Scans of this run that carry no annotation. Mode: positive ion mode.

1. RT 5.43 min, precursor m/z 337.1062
(176.030,20%)
(216.035,10%)
(227.019,9%)
(230.967,8%)
(238.877,8%)
(245.963,10%)
(252.856,10%)
(277.140,9%)
(279.892,10%)
(296.042,10%)
(302.990,8%)
(318.129,10%)
(328.948,12%)
(337.103,100%)

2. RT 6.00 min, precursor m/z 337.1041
(149.056,14%)
(164.929,6%)
(169.912,9%)
(173.032,6%)
(235.942,8%)
(247.024,7%)
(280.061,6%)
(282.953,6%)
(289.150,8%)
(296.843,11%)
(305.952,8%)
(327.213,5%)
(335.052,7%)
(337.105,100%)

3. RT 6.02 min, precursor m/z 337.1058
(122.062,17%)
(191.061,15%)
(204.889,14%)
(225.913,15%)
(232.028,13%)
(234.022,18%)
(284.971,16%)
(291.034,14%)
(310.973,17%)
(311.371,14%)
(312.886,16%)
(331.955,15%)
(334.072,13%)
(337.103,100%)

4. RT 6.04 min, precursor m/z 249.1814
(90.976,12%)
(97.988,11%)
(107.085,12%)
(157.015,9%)
(159.005,9%)
(161.004,10%)
(173.991,10%)
(194.988,10%)
(195.048,13%)
(204.937,10%)
(214.881,11%)
(221.111,10%)
(228.110,12%)
(249.181,100%)

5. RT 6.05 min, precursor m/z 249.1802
(115.076,9%)
(126.973,7%)
(139.003,7%)
(144.996,7%)
(151.984,12%)
(160.975,8%)
(161.055,9%)
(178.089,8%)
(185.976,8%)
(205.021,9%)
(226.974,13%)
(228.010,10%)
(231.032,7%)
(249.184,100%)

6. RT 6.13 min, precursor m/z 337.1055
(90.976,10%)
(111.045,11%)
(223.884,10%)
(244.924,13%)
(247.009,10%)
(268.124,10%)
(272.964,11%)
(283.138,10%)
(290.905,12%)
(290.965,10%)
(292.000,10%)
(294.982,10%)
(301.371,10%)
(337.107,100%)

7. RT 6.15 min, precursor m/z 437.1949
(174.825,6%)
(193.112,4%)
(216.957,7%)
(245.026,5%)
(293.869,7%)
(328.934,7%)
(349.982,9%)
(371.362,8%)
(379.954,6%)
(397.177,9%)
(399.793,4%)
(409.134,6%)
(432.935,5%)
(437.196,100%)

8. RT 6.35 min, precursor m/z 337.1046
(105.033,9%)
(177.979,8%)
(186.926,8%)
(237.039,15%)
(242.042,10%)
(262.992,13%)
(290.074,8%)
(300.067,10%)
(300.188,7%)
(301.841,8%)
(311.001,7%)
(319.022,7%)
(324.981,11%)
(337.101,100%)

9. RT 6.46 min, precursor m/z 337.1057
(105.035,6%)
(173.997,6%)
(181.103,6%)
(218.910,6%)
(234.966,9%)
(237.883,6%)
(269.119,7%)
(304.195,7%)
(306.907,6%)
(310.875,7%)
(321.073,9%)
(334.022,7%)
(334.965,6%)
(337.101,100%)

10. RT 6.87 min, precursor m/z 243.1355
(95.084,10%)
(135.045,11%)
(165.011,9%)
(173.980,7%)
(176.147,16%)
(177.952,10%)
(184.919,7%)
(191.040,10%)
(195.971,12%)
(201.861,8%)
(214.001,7%)
(223.058,7%)
(224.018,12%)
(243.133,100%)

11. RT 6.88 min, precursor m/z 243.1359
(116.985,6%)
(159.007,14%)
(162.116,8%)
(163.930,7%)
(176.975,11%)
(200.978,8%)
(203.994,6%)
(217.103,7%)
(219.981,8%)
(222.140,8%)
(227.056,7%)
(237.116,6%)
(239.073,7%)
(243.135,100%)

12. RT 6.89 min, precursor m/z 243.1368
(97.100,11%)
(124.964,10%)
(153.005,11%)
(162.005,12%)
(175.015,10%)
(185.985,10%)
(189.033,12%)
(203.060,11%)
(204.020,19%)
(209.096,12%)
(217.017,10%)
(221.043,13%)
(236.088,10%)
(243.135,100%)

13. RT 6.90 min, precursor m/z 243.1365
(108.088,9%)
(125.030,10%)
(134.104,8%)
(153.962,10%)
(155.975,9%)
(194.081,8%)
(194.116,10%)
(200.971,8%)
(201.069,10%)
(203.141,9%)
(212.000,9%)
(221.869,9%)
(224.186,9%)
(243.136,100%)

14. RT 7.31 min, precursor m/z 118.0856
(98.974,15%)
(118.085,100%)

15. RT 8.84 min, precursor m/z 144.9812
(80.940,5%)
(84.960,12%)
(85.038,21%)
(121.965,100%)
(123.947,8%)
(131.960,34%)
(144.980,63%)

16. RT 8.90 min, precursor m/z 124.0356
(83.928,19%)
(105.952,20%)
(113.964,14%)
(115.962,12%)
(124.035,100%)

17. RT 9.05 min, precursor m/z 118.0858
(98.942,12%)
(112.965,11%)
(118.087,100%)

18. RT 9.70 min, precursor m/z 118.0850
(94.945,9%)
(104.934,11%)
(118.085,100%)

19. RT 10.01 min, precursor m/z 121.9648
(80.922,6%)
(89.948,8%)
(106.926,4%)
(121.966,100%)

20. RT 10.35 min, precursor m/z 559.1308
(142.062,3%)
(171.059,4%)
(285.015,4%)
(316.128,4%)
(347.820,4%)
(357.044,3%)
(363.872,4%)
(373.094,13%)
(503.245,3%)
(503.352,4%)
(511.827,3%)
(516.141,5%)
(556.528,4%)
(559.129,100%)

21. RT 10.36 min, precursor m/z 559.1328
(247.914,2%)
(279.961,3%)
(320.785,2%)
(355.073,3%)
(359.196,2%)
(410.198,3%)
(456.825,3%)
(456.907,2%)
(472.995,3%)
(477.132,3%)
(501.406,3%)
(517.002,3%)
(556.407,3%)
(559.130,100%)

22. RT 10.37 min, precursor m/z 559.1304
(167.001,3%)
(224.076,2%)
(278.188,2%)
(278.938,3%)
(355.167,3%)
(371.097,5%)
(373.102,6%)
(374.093,2%)
(383.049,3%)
(384.224,2%)
(399.829,3%)
(412.073,3%)
(496.871,3%)
(559.131,100%)

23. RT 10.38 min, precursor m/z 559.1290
(92.061,4%)
(226.044,7%)
(253.988,4%)
(273.072,3%)
(284.994,3%)
(341.805,5%)
(355.066,4%)
(380.217,3%)
(393.855,4%)
(420.865,7%)
(499.272,4%)
(503.391,3%)
(539.251,4%)
(559.130,100%)

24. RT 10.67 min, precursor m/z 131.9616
(74.940,13%)
(117.933,8%)
(121.963,100%)

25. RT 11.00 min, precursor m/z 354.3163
(75.021,13%)
(99.061,10%)
(131.089,11%)
(145.111,26%)
(147.084,10%)
(219.062,16%)
(261.204,12%)
(295.285,11%)
(313.293,34%)
(314.295,23%)
(331.300,100%)
(332.297,14%)
(337.849,12%)
(354.315,37%)

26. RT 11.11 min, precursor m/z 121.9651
(116.972,4%)
(121.964,100%)

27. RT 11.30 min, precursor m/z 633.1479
(224.061,4%)
(225.044,5%)
(226.069,6%)
(227.027,5%)
(269.969,5%)
(299.089,7%)
(355.083,7%)
(356.086,6%)
(371.094,9%)
(373.075,4%)
(374.100,5%)
(551.832,6%)
(592.967,5%)
(633.152,100%)

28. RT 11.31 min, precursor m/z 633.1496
(234.977,3%)
(253.151,3%)
(287.012,3%)
(300.060,3%)
(315.926,3%)
(316.991,2%)
(371.102,5%)
(373.098,7%)
(374.104,5%)
(425.887,4%)
(433.358,3%)
(453.686,3%)
(631.381,2%)
(633.148,100%)

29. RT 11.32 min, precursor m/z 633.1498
(123.093,6%)
(173.994,8%)
(193.057,6%)
(245.032,5%)
(299.059,8%)
(299.086,5%)
(355.063,7%)
(364.933,6%)
(373.095,8%)
(399.217,5%)
(507.076,7%)
(551.330,6%)
(616.901,7%)
(633.149,100%)

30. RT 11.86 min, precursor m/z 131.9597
(108.515,32%)
(121.965,100%)
(122.421,5%)
(122.968,15%)
(131.960,19%)

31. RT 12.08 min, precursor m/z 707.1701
(85.102,3%)
(155.067,2%)
(211.011,2%)
(279.046,2%)
(295.114,2%)
(371.096,6%)
(374.093,2%)
(431.076,2%)
(446.119,2%)
(577.041,2%)
(588.572,2%)
(593.779,2%)
(691.400,2%)
(707.171,100%)

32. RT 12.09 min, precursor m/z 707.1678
(184.880,2%)
(184.974,2%)
(197.080,3%)
(300.064,3%)
(300.130,2%)
(355.074,4%)
(356.069,2%)
(367.789,2%)
(371.103,3%)
(420.037,2%)
(446.703,2%)
(447.128,3%)
(653.138,2%)
(707.167,100%)

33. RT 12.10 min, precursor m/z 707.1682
(226.044,2%)
(284.056,3%)
(299.075,5%)
(300.067,3%)
(356.048,2%)
(361.022,3%)
(371.102,4%)
(372.106,3%)
(373.115,3%)
(438.282,3%)
(447.122,3%)
(703.891,3%)
(705.448,6%)
(707.168,100%)

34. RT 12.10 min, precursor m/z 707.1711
(184.887,5%)
(188.006,6%)
(252.991,5%)
(299.075,10%)
(356.070,8%)
(371.091,6%)
(373.102,6%)
(380.897,6%)
(467.216,6%)
(577.394,5%)
(611.161,6%)
(636.492,6%)
(672.381,5%)
(707.172,100%)

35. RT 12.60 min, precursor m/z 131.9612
(121.965,100%)
(122.972,5%)
(131.962,16%)

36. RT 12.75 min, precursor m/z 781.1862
(226.044,5%)
(299.055,4%)
(299.079,4%)
(353.220,4%)
(355.068,5%)
(356.063,7%)
(357.067,4%)
(371.100,8%)
(373.102,7%)
(429.107,4%)
(446.128,4%)
(559.476,3%)
(693.992,4%)
(781.189,100%)

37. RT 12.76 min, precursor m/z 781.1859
(149.045,4%)
(267.001,8%)
(285.009,5%)
(297.078,4%)
(299.069,9%)
(300.044,4%)
(355.074,6%)
(356.064,4%)
(357.072,8%)
(371.100,12%)
(372.101,10%)
(447.117,4%)
(503.073,4%)
(781.185,100%)

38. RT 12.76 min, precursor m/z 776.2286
(149.045,27%)
(207.880,20%)
(209.018,26%)
(223.064,24%)
(225.042,43%)
(268.975,18%)
(281.051,20%)
(283.026,19%)
(286.010,27%)
(297.083,22%)
(299.056,66%)
(355.070,100%)
(371.101,82%)
(372.110,32%)

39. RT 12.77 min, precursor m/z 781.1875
(226.053,5%)
(299.062,4%)
(355.082,4%)
(356.067,9%)
(357.063,4%)
(371.105,7%)
(372.099,16%)
(373.103,5%)
(416.151,3%)
(445.127,3%)
(446.126,3%)
(448.114,3%)
(779.492,5%)
(781.189,100%)

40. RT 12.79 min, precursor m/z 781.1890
(118.089,15%)
(223.063,9%)
(285.007,14%)
(300.064,13%)
(301.058,17%)
(356.070,12%)
(371.100,21%)
(372.090,11%)
(373.071,10%)
(446.984,15%)
(470.740,11%)
(498.246,11%)
(779.531,9%)
(781.182,100%)

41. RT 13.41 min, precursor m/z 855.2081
(285.008,9%)
(286.013,7%)
(287.009,6%)
(299.063,11%)
(300.063,7%)
(355.067,14%)
(357.072,13%)
(371.100,18%)
(372.099,16%)
(373.101,17%)
(374.099,7%)
(445.129,8%)
(447.109,5%)
(855.207,100%)

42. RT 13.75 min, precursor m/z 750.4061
(219.092,8%)
(409.227,6%)
(449.120,8%)
(467.262,6%)
(488.185,8%)
(489.169,5%)
(655.346,6%)
(693.351,15%)
(694.348,7%)
(709.380,100%)
(710.387,51%)
(711.376,51%)
(712.395,16%)
(713.384,6%)

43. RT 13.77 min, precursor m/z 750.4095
(147.116,3%)
(331.142,5%)
(333.059,4%)
(336.078,3%)
(471.157,6%)
(487.171,4%)
(693.347,14%)
(694.341,4%)
(694.375,5%)
(709.385,100%)
(709.474,4%)
(710.384,59%)
(711.377,31%)
(712.387,22%)

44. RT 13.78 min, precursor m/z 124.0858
(83.061,2%)
(124.086,100%)

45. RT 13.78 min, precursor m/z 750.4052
(219.095,4%)
(317.035,6%)
(331.141,12%)
(447.143,4%)
(471.155,8%)
(637.281,5%)
(693.345,22%)
(694.342,7%)
(695.352,9%)
(696.355,4%)
(709.378,100%)
(710.383,54%)
(711.380,52%)
(712.389,20%)

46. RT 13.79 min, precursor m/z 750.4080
(147.117,2%)
(331.148,3%)
(333.066,2%)
(487.188,2%)
(677.326,2%)
(693.350,10%)
(694.349,4%)
(695.345,2%)
(696.352,3%)
(709.381,100%)
(710.386,41%)
(711.381,42%)
(712.384,11%)
(713.389,3%)

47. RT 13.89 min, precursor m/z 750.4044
(471.154,4%)
(473.152,6%)
(487.171,7%)
(637.292,4%)
(653.315,4%)
(693.355,13%)
(694.360,5%)
(695.333,8%)
(709.379,100%)
(710.383,43%)
(711.379,41%)
(711.495,4%)
(712.333,3%)
(712.385,16%)

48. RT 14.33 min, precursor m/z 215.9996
(80.957,10%)
(87.975,86%)
(90.973,9%)
(98.960,11%)
(173.989,100%)
(175.986,14%)
(181.978,9%)
(182.098,9%)
(192.988,12%)
(193.000,19%)
(193.992,11%)
(194.117,13%)
(204.122,10%)
(215.999,25%)

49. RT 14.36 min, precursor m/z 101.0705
(99.000,9%)
(101.071,100%)

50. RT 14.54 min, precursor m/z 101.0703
(82.934,4%)
(101.071,100%)

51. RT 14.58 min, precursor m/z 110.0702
(83.058,10%)
(88.004,8%)
(97.009,12%)
(100.944,13%)
(103.951,5%)
(110.073,100%)

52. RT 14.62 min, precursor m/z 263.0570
(121.962,25%)
(123.963,13%)
(131.960,9%)
(139.972,14%)
(144.985,53%)
(162.995,26%)
(181.003,100%)
(181.042,8%)
(182.008,17%)
(182.998,18%)
(190.997,35%)
(204.019,47%)
(206.018,14%)
(225.150,8%)

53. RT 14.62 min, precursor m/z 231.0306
(138.991,6%)
(139.977,8%)
(148.979,100%)
(150.974,32%)
(160.970,12%)
(171.990,93%)
(172.997,20%)
(173.989,18%)
(175.076,9%)
(189.027,12%)
(191.022,11%)
(193.027,9%)
(213.122,6%)
(231.034,10%)

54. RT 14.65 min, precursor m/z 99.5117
(78.998,6%)
(83.996,5%)
(88.004,36%)
(88.089,5%)
(89.000,16%)
(90.005,3%)
(97.009,100%)
(98.009,21%)

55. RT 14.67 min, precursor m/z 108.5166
(85.007,25%)
(85.054,19%)
(87.004,26%)
(88.004,22%)
(96.011,37%)
(96.886,23%)
(97.010,65%)
(98.012,100%)
(98.941,41%)
(102.949,14%)
(106.013,43%)
(107.016,43%)

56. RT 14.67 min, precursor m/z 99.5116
(74.938,1%)
(78.997,5%)
(79.995,2%)
(83.999,1%)
(88.005,47%)
(89.001,9%)
(92.948,1%)
(97.008,100%)
(97.046,2%)
(97.097,1%)
(97.114,2%)
(97.866,1%)
(98.005,27%)

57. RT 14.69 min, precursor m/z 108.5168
(80.930,6%)
(86.006,15%)
(87.003,100%)
(88.004,7%)
(88.951,4%)
(92.048,5%)
(95.012,15%)
(96.009,47%)
(98.012,28%)
(99.015,6%)
(99.945,6%)
(105.014,8%)
(105.997,7%)
(106.097,4%)

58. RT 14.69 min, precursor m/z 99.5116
(75.936,2%)
(77.998,6%)
(78.996,10%)
(79.999,2%)
(82.916,2%)
(87.002,19%)
(88.004,24%)
(89.001,9%)
(89.965,2%)
(92.947,2%)
(93.887,4%)
(96.008,2%)
(97.009,100%)
(98.005,17%)

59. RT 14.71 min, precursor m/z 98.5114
(74.932,2%)
(78.000,6%)
(86.006,10%)
(87.004,100%)
(88.009,8%)
(88.062,1%)
(89.006,2%)
(92.945,2%)
(94.020,2%)
(95.014,1%)
(96.009,69%)
(96.110,2%)
(97.009,39%)

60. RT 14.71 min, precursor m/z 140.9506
(85.939,3%)
(90.946,7%)
(98.897,8%)
(98.973,11%)
(100.939,3%)
(113.962,6%)
(114.947,5%)
(117.948,5%)
(118.936,5%)
(126.936,5%)
(131.952,4%)
(131.978,4%)
(134.995,6%)
(140.951,100%)

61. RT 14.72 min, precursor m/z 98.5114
(77.997,15%)
(79.000,2%)
(86.007,6%)
(86.982,3%)
(87.003,100%)
(88.003,5%)
(88.022,3%)
(90.010,2%)
(90.950,3%)
(95.014,2%)
(96.008,98%)
(97.008,41%)

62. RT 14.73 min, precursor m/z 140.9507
(90.947,6%)
(97.968,6%)
(98.974,18%)
(108.959,8%)
(113.966,8%)
(116.987,14%)
(118.944,6%)
(124.955,5%)
(128.964,6%)
(130.967,6%)
(131.972,7%)
(134.993,12%)
(137.003,5%)
(140.950,100%)

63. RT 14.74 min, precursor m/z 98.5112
(74.938,1%)
(77.996,6%)
(78.998,1%)
(87.004,77%)
(87.077,2%)
(88.003,13%)
(88.097,2%)
(90.011,2%)
(90.947,2%)
(95.011,3%)
(96.008,100%)
(97.008,6%)

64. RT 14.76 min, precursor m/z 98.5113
(77.000,2%)
(77.086,2%)
(77.997,5%)
(80.925,4%)
(86.008,4%)
(87.003,75%)
(87.970,2%)
(88.004,6%)
(88.022,2%)
(89.005,2%)
(90.947,8%)
(95.010,3%)
(96.008,100%)
(97.009,12%)

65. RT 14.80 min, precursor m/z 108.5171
(77.982,3%)
(77.998,5%)
(86.004,7%)
(87.003,98%)
(89.007,4%)
(95.011,19%)
(96.008,100%)
(97.006,5%)
(97.029,13%)
(97.990,3%)
(98.014,9%)
(99.013,6%)
(105.015,17%)
(106.035,5%)

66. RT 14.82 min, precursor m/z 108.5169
(77.999,4%)
(79.016,4%)
(86.004,10%)
(87.003,94%)
(94.002,6%)
(94.098,5%)
(95.010,8%)
(96.009,100%)
(97.028,20%)
(98.012,9%)
(99.945,7%)
(100.945,7%)
(105.012,27%)
(106.032,36%)

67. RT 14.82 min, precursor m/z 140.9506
(88.933,13%)
(90.948,25%)
(98.978,14%)
(108.961,10%)
(113.961,25%)
(116.946,9%)
(116.984,31%)
(118.035,12%)
(118.948,10%)
(118.966,13%)
(123.049,10%)
(131.972,18%)
(134.995,10%)
(140.948,100%)

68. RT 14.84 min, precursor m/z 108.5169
(78.001,4%)
(85.051,4%)
(86.005,22%)
(86.101,8%)
(87.004,100%)
(94.012,6%)
(95.010,13%)
(95.035,5%)
(96.008,77%)
(97.028,14%)
(99.947,11%)
(104.012,5%)
(105.016,8%)
(106.034,16%)

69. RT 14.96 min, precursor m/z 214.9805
(90.948,35%)
(132.958,100%)
(142.951,16%)
(148.000,18%)
(149.962,33%)
(150.968,91%)
(166.999,15%)
(167.969,19%)
(168.981,28%)
(172.972,21%)
(190.991,30%)
(191.971,22%)
(207.977,15%)
(209.983,33%)

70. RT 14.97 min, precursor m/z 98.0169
(74.940,7%)
(77.999,13%)
(83.939,7%)
(85.007,9%)
(86.005,5%)
(87.003,100%)
(88.004,8%)
(88.951,7%)
(90.946,4%)
(95.020,8%)
(96.008,33%)

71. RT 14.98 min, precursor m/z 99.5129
(77.997,2%)
(80.929,3%)
(81.945,3%)
(84.993,2%)
(86.004,4%)
(87.004,100%)
(88.005,10%)
(88.999,5%)
(90.946,15%)
(95.014,4%)
(96.008,45%)
(97.009,6%)
(97.914,2%)
(97.951,5%)

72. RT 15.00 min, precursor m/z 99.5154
(74.934,2%)
(77.998,23%)
(86.007,5%)
(87.004,100%)
(88.004,16%)
(89.000,6%)
(90.948,18%)
(91.950,3%)
(96.008,37%)
(97.009,6%)
(98.005,6%)

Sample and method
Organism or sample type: Citrus medica
Instrument: maXis 4G
Strain: Citron
Material: leaf
Extract: ethanol
Study: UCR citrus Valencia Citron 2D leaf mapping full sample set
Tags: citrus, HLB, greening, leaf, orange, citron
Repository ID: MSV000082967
